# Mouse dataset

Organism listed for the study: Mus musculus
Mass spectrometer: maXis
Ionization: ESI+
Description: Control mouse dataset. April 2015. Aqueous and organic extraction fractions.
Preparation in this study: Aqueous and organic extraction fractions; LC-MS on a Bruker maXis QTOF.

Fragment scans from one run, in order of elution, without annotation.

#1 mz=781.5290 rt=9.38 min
131.0074 <17>
136.0728 <13>
147.9874 <13>
173.1413 <16>
355.4232 <14>
367.0887 <13>
374.1153 <12>
384.8191 <12>
405.7090 <16>
418.7074 <14>
443.1756 <13>
447.7247 <15>
449.4403 <13>
492.2456 <20>
502.8793 <13>
524.3566 <17>
559.6536 <14>
563.2328 <13>
563.3792 <16>
569.6224 <12>
605.0694 <14>
618.6762 <12>
640.6137 <13>
646.7131 <13>
651.0121 <15>
651.9011 <15>
659.9340 <15>
781.5333 <100>

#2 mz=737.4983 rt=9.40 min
129.1031 <13>
159.0865 <12>
160.1035 <12>
169.0930 <13>
183.1305 <12>
184.0704 <20>
205.9809 <12>
212.0635 <12>
371.7822 <15>
393.0574 <14>
402.8837 <15>
436.2728 <13>
444.9327 <12>
478.4189 <12>
510.7647 <13>
519.0108 <14>
538.0668 <12>
550.5241 <12>
555.1333 <14>
566.1222 <12>
576.0909 <13>
584.5048 <13>
592.2965 <13>
611.9128 <13>
615.6799 <13>
623.5368 <14>
644.0090 <22>
737.4991 <100>

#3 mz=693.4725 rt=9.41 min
158.9648 <8>
185.1695 <9>
189.0871 <10>
221.1224 <8>
297.0705 <9>
313.2776 <11>
329.9765 <9>
393.2350 <11>
406.9886 <9>
428.1797 <8>
448.8879 <9>
460.8743 <10>
464.2686 <9>
472.8761 <12>
477.4356 <9>
480.0396 <8>
528.1459 <9>
531.5450 <8>
532.4677 <9>
541.5764 <9>
543.4816 <12>
551.8090 <9>
552.2812 <9>
555.9213 <8>
570.4586 <11>
592.4176 <9>
649.2968 <15>
693.4722 <100>

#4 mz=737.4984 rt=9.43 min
129.1000 <6>
159.0000 <6>
167.1217 <7>
184.0714 <15>
196.0160 <7>
213.1548 <7>
344.1345 <6>
389.1572 <7>
391.8749 <7>
405.2082 <7>
411.3528 <7>
472.4568 <6>
479.5691 <7>
504.7379 <7>
511.5570 <7>
521.2488 <6>
533.9709 <6>
537.9333 <7>
547.9965 <8>
558.3928 <7>
572.6620 <8>
578.3004 <6>
578.3626 <6>
586.9135 <6>
594.7746 <7>
622.0374 <10>
644.0060 <10>
737.4995 <100>

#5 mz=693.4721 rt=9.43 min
135.0069 <9>
194.0038 <8>
197.9517 <10>
314.0250 <9>
383.0411 <8>
387.9333 <8>
412.6900 <8>
429.7547 <9>
456.9991 <11>
470.4732 <8>
480.8295 <11>
485.3525 <9>
485.7648 <8>
509.3223 <10>
520.0273 <9>
531.4170 <10>
532.8356 <9>
534.8497 <9>
536.0056 <9>
540.9424 <12>
555.1009 <11>
561.4683 <10>
591.7405 <8>
600.4426 <12>
608.5947 <9>
622.0413 <11>
628.4270 <9>
693.4739 <100>

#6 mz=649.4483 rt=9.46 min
187.1439 <6>
196.9618 <7>
216.9285 <6>
228.1531 <6>
306.0043 <6>
311.8037 <8>
336.4033 <7>
340.6509 <7>
401.7864 <6>
403.2118 <6>
404.3396 <6>
407.8184 <7>
410.9616 <6>
446.8034 <8>
451.4809 <6>
475.3642 <6>
501.0249 <7>
511.4808 <7>
519.4786 <6>
520.6859 <6>
523.3323 <7>
561.7465 <6>
562.1617 <7>
570.5116 <7>
580.9696 <6>
590.8112 <6>
606.6866 <7>
649.4454 <100>

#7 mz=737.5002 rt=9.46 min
184.0719 <14>
199.1774 <10>
270.1873 <10>
305.0859 <10>
335.0650 <10>
337.0132 <11>
359.0422 <11>
361.4220 <10>
366.3497 <9>
402.9041 <10>
431.8534 <12>
452.9665 <10>
529.1945 <12>
544.5639 <10>
555.5562 <11>
587.9316 <11>
597.9194 <11>
612.8641 <10>
616.4365 <13>
620.9114 <11>
622.0973 <13>
631.6345 <10>
644.0134 <15>
651.8357 <12>
685.6047 <10>
690.8310 <10>
692.3173 <10>
737.5047 <100>

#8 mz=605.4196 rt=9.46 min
140.9197 <7>
155.0126 <8>
158.9474 <7>
160.1163 <7>
294.9104 <8>
300.8389 <7>
321.8535 <7>
323.9313 <8>
376.8461 <8>
380.0092 <8>
382.8660 <7>
398.2517 <7>
410.8406 <7>
416.8001 <7>
420.9262 <7>
429.1569 <7>
458.9372 <7>
471.2552 <7>
473.9723 <8>
475.4813 <8>
486.4232 <8>
488.5148 <8>
500.0453 <7>
515.7476 <8>
522.2856 <7>
543.1821 <8>
598.3428 <7>
605.4203 <100>

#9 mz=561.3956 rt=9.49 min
190.9640 <7>
240.8734 <7>
280.9406 <7>
303.9468 <7>
304.9261 <7>
314.7910 <9>
327.9520 <7>
332.9881 <7>
334.8627 <7>
338.9524 <8>
362.4140 <7>
374.3003 <7>
406.9130 <7>
407.9775 <7>
420.0733 <7>
420.3426 <7>
421.8005 <7>
421.8414 <7>
427.4024 <7>
427.5217 <8>
441.6817 <8>
444.1655 <7>
447.4389 <7>
451.2276 <7>
468.2703 <9>
483.0494 <8>
527.4654 <7>
561.3986 <100>

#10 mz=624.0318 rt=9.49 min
477.9865 <5>
540.0061 <15>
558.0186 <5>
622.0294 <100>
624.0360 <4>

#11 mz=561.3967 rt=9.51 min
112.0504 <8>
135.0867 <9>
182.9960 <7>
240.9350 <8>
248.9553 <7>
298.9294 <6>
317.9343 <6>
327.1665 <7>
328.9581 <8>
341.8052 <6>
345.0951 <6>
351.8903 <6>
359.9288 <7>
373.9193 <7>
388.0352 <6>
397.9617 <6>
400.9529 <7>
426.8715 <6>
428.2213 <6>
454.9126 <6>
459.2184 <7>
459.2526 <6>
465.2945 <7>
477.0186 <6>
477.2375 <6>
515.1780 <8>
519.2743 <6>
561.3928 <100>

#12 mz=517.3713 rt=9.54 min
174.9556 <5>
202.9616 <6>
259.9453 <7>
260.8477 <9>
264.9265 <6>
278.9889 <6>
300.9491 <5>
309.9787 <8>
317.9838 <5>
331.6599 <5>
345.8681 <6>
347.1573 <5>
357.9454 <6>
362.8760 <7>
369.3726 <5>
370.8313 <6>
395.0527 <7>
395.3494 <5>
400.4826 <5>
417.8608 <6>
421.2158 <5>
423.8913 <5>
437.6626 <5>
439.0418 <6>
448.3567 <6>
469.1445 <6>
477.4619 <5>
517.3704 <100>

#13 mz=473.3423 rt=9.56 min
140.9928 <7>
160.9508 <6>
161.0341 <6>
255.9211 <6>
264.9458 <6>
274.8491 <6>
285.0012 <6>
287.8946 <6>
287.9520 <7>
292.0563 <7>
313.2213 <6>
315.0591 <6>
325.8968 <7>
340.3825 <6>
343.1935 <6>
343.9055 <7>
346.4087 <7>
346.8014 <6>
349.8695 <8>
354.8381 <7>
359.0569 <6>
377.4525 <6>
381.9549 <6>
387.1495 <7>
390.3850 <6>
405.1671 <6>
457.9822 <6>
473.3419 <100>

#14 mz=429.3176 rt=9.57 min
109.1037 <8>
136.9155 <8>
143.0039 <9>
169.0257 <8>
173.9908 <8>
203.8926 <9>
229.9843 <9>
272.9420 <10>
280.9469 <8>
285.9528 <8>
286.8892 <9>
289.8667 <8>
291.1863 <9>
293.8754 <8>
308.8689 <9>
309.3658 <8>
310.9465 <11>
311.0694 <8>
317.1822 <8>
328.9001 <8>
329.0662 <8>
333.9108 <9>
334.9225 <10>
345.2354 <10>
347.1907 <9>
357.3845 <9>
361.0168 <9>
429.3182 <100>

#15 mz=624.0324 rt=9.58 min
477.9881 <6>
540.0052 <14>
558.0189 <5>
622.0294 <100>

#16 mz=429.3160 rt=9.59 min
110.1080 <6>
157.0980 <5>
187.9534 <5>
193.9926 <10>
196.9169 <6>
207.9881 <6>
261.1274 <7>
262.8960 <6>
271.9138 <7>
279.9404 <8>
295.1915 <8>
296.9094 <6>
301.9442 <6>
310.0698 <6>
313.0100 <7>
315.8933 <5>
316.8987 <6>
320.8328 <6>
321.1145 <5>
325.8896 <6>
335.0318 <7>
343.3484 <6>
348.9320 <6>
355.0931 <6>
375.1399 <6>
378.9619 <6>
385.9756 <6>
429.3188 <100>

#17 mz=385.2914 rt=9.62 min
112.9898 <11>
117.9619 <10>
131.0051 <10>
154.9678 <12>
158.9422 <10>
212.8816 <10>
221.9044 <13>
223.1573 <11>
230.9481 <11>
234.9882 <12>
237.9568 <11>
251.1106 <10>
256.0835 <11>
262.0706 <12>
262.9057 <13>
273.9030 <12>
284.9844 <12>
289.9717 <11>
296.8854 <11>
299.0050 <13>
302.9965 <11>
311.1923 <11>
312.8938 <13>
329.0951 <12>
333.2093 <10>
361.9326 <11>
373.9652 <11>
385.2954 <100>

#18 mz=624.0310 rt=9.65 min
393.9696 <5>
477.9905 <6>
540.0071 <15>
558.0193 <6>
622.0283 <100>

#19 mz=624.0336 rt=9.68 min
393.9690 <5>
477.9922 <5>
540.0089 <12>
622.0284 <100>

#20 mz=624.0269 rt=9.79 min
540.0035 <10>
558.0180 <6>
622.0288 <100>

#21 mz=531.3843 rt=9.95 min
159.1181 <10>
176.9754 <10>
177.9776 <11>
189.9395 <12>
250.9566 <10>
318.8969 <10>
325.1503 <12>
363.4377 <12>
367.1273 <10>
373.8425 <15>
377.2751 <11>
385.0538 <10>
391.9973 <12>
393.2158 <10>
398.3630 <13>
404.9561 <10>
406.8567 <10>
409.0274 <11>
411.2180 <11>
415.3833 <10>
415.5090 <13>
418.9767 <10>
424.0310 <12>
457.2419 <15>
461.4947 <11>
507.7115 <11>
519.6284 <10>
531.3843 <100>

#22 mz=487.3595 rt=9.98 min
140.9102 <11>
181.8912 <11>
189.9558 <12>
248.9051 <10>
254.9321 <11>
268.8868 <10>
272.9619 <10>
290.9182 <11>
300.2902 <10>
305.1553 <11>
309.9263 <11>
311.0415 <12>
338.2162 <12>
339.2260 <14>
342.9099 <10>
351.1217 <11>
363.2592 <10>
366.9441 <11>
379.1754 <18>
382.4610 <10>
395.6881 <14>
398.2953 <10>
419.9548 <11>
449.2212 <11>
456.1402 <12>
466.2911 <11>
480.8864 <12>
487.3592 <100>

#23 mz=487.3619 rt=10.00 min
104.1107 <10>
232.9274 <10>
236.9969 <9>
241.0183 <10>
248.9772 <9>
259.0636 <9>
276.3425 <11>
280.9437 <10>
281.9854 <11>
296.8992 <9>
300.9146 <9>
303.9222 <10>
307.7577 <10>
320.1096 <10>
322.0353 <11>
322.9252 <12>
336.8156 <9>
337.4185 <10>
347.8920 <10>
353.9540 <10>
358.9175 <9>
364.9528 <10>
422.0944 <9>
423.0231 <12>
445.0757 <9>
447.2530 <13>
480.1619 <11>
487.3589 <100>

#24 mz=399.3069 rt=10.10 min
98.9613 <58>
101.9502 <62>
115.9647 <82>
131.0007 <62>
131.9112 <61>
131.9707 <61>
136.9156 <57>
198.9472 <62>
205.9984 <56>
215.0158 <63>
217.1045 <63>
219.9435 <59>
227.9729 <56>
240.0309 <55>
248.9179 <65>
275.9394 <74>
275.9626 <59>
279.9409 <62>
284.8700 <62>
302.9163 <67>
310.8032 <58>
311.1837 <72>
321.0472 <58>
337.2095 <100>
339.2108 <82>
348.7914 <57>
352.8532 <64>
377.4106 <63>

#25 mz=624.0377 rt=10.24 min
455.9851 <5>
477.9906 <7>
540.0065 <14>
622.0283 <100>

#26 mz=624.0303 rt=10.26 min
455.9858 <4>
475.9929 <6>
477.9886 <6>
540.0042 <14>
622.0289 <100>

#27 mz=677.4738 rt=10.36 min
137.1416 <9>
177.1607 <9>
193.9955 <9>
373.1269 <9>
377.0623 <10>
381.8774 <9>
429.9775 <8>
437.1716 <10>
463.9518 <9>
480.9867 <8>
488.9326 <9>
496.4246 <8>
503.0608 <11>
517.7470 <11>
524.0152 <8>
527.0903 <9>
545.8695 <10>
551.7440 <9>
556.7292 <8>
564.6273 <9>
571.9050 <8>
611.9429 <8>
622.0176 <12>
635.0500 <8>
645.0242 <9>
647.7009 <9>
654.3530 <9>
677.4786 <100>

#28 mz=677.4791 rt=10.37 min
110.0726 <6>
112.0925 <6>
181.0171 <6>
196.8807 <6>
199.0060 <6>
264.2693 <6>
284.9173 <6>
298.8468 <6>
342.9062 <6>
364.9643 <7>
385.2020 <6>
400.8293 <6>
405.4486 <8>
422.1559 <6>
427.0154 <6>
429.7382 <6>
438.4958 <6>
447.8723 <6>
475.3856 <6>
481.9605 <6>
509.1157 <6>
518.9658 <6>
543.4634 <7>
559.7574 <7>
609.3564 <6>
612.1003 <7>
634.7691 <6>
677.4787 <100>

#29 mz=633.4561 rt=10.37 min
89.9558 <28>
171.1177 <10>
304.9397 <10>
341.9560 <11>
371.8900 <12>
374.8318 <10>
424.1947 <12>
437.7293 <12>
440.3607 <15>
444.0058 <10>
463.2789 <11>
469.6664 <10>
471.0303 <10>
480.4761 <12>
481.8207 <11>
501.0870 <12>
515.8377 <11>
522.2853 <11>
530.8299 <12>
537.7764 <12>
542.8373 <12>
547.9592 <11>
563.2378 <10>
565.1665 <10>
570.1928 <11>
572.1858 <10>
572.7334 <11>
633.4575 <100>

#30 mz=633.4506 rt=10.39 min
256.9378 <8>
272.9947 <7>
291.9442 <7>
313.2146 <10>
332.0732 <9>
335.3708 <9>
338.0806 <7>
350.0409 <8>
352.9139 <7>
353.9016 <7>
355.9751 <8>
359.0005 <7>
411.7848 <7>
421.1791 <8>
444.9288 <7>
454.8615 <8>
474.3707 <8>
480.4368 <9>
484.0818 <7>
490.3820 <7>
495.9767 <7>
497.5470 <9>
499.0086 <7>
526.1448 <7>
528.5762 <8>
551.9963 <8>
553.9385 <7>
633.4508 <100>
